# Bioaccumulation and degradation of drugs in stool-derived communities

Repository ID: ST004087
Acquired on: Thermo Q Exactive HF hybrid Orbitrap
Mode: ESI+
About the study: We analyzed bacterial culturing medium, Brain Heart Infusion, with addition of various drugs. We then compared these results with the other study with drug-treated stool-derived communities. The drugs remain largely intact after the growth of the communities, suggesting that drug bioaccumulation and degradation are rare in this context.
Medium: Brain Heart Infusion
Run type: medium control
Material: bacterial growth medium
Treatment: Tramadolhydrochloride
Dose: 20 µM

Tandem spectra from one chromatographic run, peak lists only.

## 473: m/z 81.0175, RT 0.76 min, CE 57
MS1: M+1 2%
(65.9941 100);(81.0175 98);
(63.0070 24);(64.0149 8);
(64.9863 4)

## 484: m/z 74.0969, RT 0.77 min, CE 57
(74.0970 100);(57.0706 1);
(56.0501 1)

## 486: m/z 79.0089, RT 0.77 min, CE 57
(63.9983 100);(61.0113 24);
(62.0191 7);(62.9906 4)

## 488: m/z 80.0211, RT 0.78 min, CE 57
(63.9983 100);(65.0017 81);
(64.9977 66);(80.0210 41);
(62.0146 40);(62.0106 16);
(63.0224 12);(63.0185 5);
(62.9905 4)

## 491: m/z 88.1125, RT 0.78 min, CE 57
(88.1126 100);(71.0497 14);
(70.0656 14);(60.0815 4);
(50.0189 3)

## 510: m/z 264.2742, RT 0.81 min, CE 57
(58.0657 100)

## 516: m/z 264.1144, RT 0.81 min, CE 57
(58.0657 100)

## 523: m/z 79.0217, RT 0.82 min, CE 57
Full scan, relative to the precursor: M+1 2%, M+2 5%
(63.9983 100);(79.0217 93);
(61.0112 24);(62.0190 7);
(62.9905 4)

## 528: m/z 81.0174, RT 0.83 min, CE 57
(65.9941 100);(81.0175 96);
(63.0070 24);(64.0148 8);
(64.9863 3)

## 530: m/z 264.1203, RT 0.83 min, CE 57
(58.0657 100)

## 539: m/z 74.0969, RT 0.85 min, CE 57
(74.0970 100);(56.0501 1);
(57.0706 1)

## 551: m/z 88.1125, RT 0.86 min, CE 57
(88.1126 100);(70.0657 9);
(60.0815 4);(71.0496 3)

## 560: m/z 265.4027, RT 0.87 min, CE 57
(58.0657 100);(59.0691 24)

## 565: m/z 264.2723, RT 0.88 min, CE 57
(58.0657 100)

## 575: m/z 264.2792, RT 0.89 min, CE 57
(58.0657 100)

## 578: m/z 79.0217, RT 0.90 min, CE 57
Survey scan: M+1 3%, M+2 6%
(63.9983 100);(79.0217 95);
(61.0113 24);(62.0191 7);
(62.9906 3)

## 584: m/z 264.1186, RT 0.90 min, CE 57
(58.0657 100)

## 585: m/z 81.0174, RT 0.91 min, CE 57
(65.9941 100);(81.0175 98);
(63.0070 23);(64.0149 7);
(64.9863 4)

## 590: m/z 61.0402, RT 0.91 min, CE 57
(61.0402 100);(61.0114 5)

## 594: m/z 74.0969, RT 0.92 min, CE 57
(74.0969 100);(57.0706 2);
(56.0502 1);(57.0339 1)

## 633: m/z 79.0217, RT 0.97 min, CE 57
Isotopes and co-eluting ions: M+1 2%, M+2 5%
(63.9983 100);(79.0217 92);
(61.0112 23);(62.0191 7);
(62.9905 4)

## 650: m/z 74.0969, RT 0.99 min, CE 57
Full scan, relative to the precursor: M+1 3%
(74.0970 100);(56.0502 2);
(57.0705 1);(57.0340 1)

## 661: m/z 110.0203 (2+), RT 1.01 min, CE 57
(87.0046 100);(113.9640 36);
(131.9739 34);(96.0096 28);
(64.8209 16);(77.9992 16);
(82.0656 15);(52.3518 14);
(81.5182 14);(60.7260 14)

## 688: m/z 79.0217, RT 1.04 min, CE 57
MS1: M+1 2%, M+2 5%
(63.9983 100);(79.0217 95);
(61.0112 24);(62.0191 7);
(62.9905 4)

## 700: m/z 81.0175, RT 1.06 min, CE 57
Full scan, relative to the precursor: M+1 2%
(65.9941 100);(81.0175 97);
(63.0070 24);(64.0149 7);
(64.9863 3)

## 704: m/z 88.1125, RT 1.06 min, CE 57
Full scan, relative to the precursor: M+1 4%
(88.1125 100);(70.0656 8);
(60.0812 4);(83.9998 2)

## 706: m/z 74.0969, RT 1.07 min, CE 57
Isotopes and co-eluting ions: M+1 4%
(74.0970 100);(57.0705 2);
(56.0502 1)

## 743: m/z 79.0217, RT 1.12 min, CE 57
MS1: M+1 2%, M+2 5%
(63.9983 100);(79.0217 91);
(61.0112 21);(62.0191 7);
(62.9905 4)

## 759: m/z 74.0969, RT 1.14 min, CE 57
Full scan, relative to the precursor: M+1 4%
(74.0970 100);(57.0704 2);
(56.0501 1);(57.0340 1)

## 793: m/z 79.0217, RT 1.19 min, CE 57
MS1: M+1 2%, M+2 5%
(63.9984 100);(79.0218 91);
(61.0113 23);(62.0191 8);
(62.9905 3)
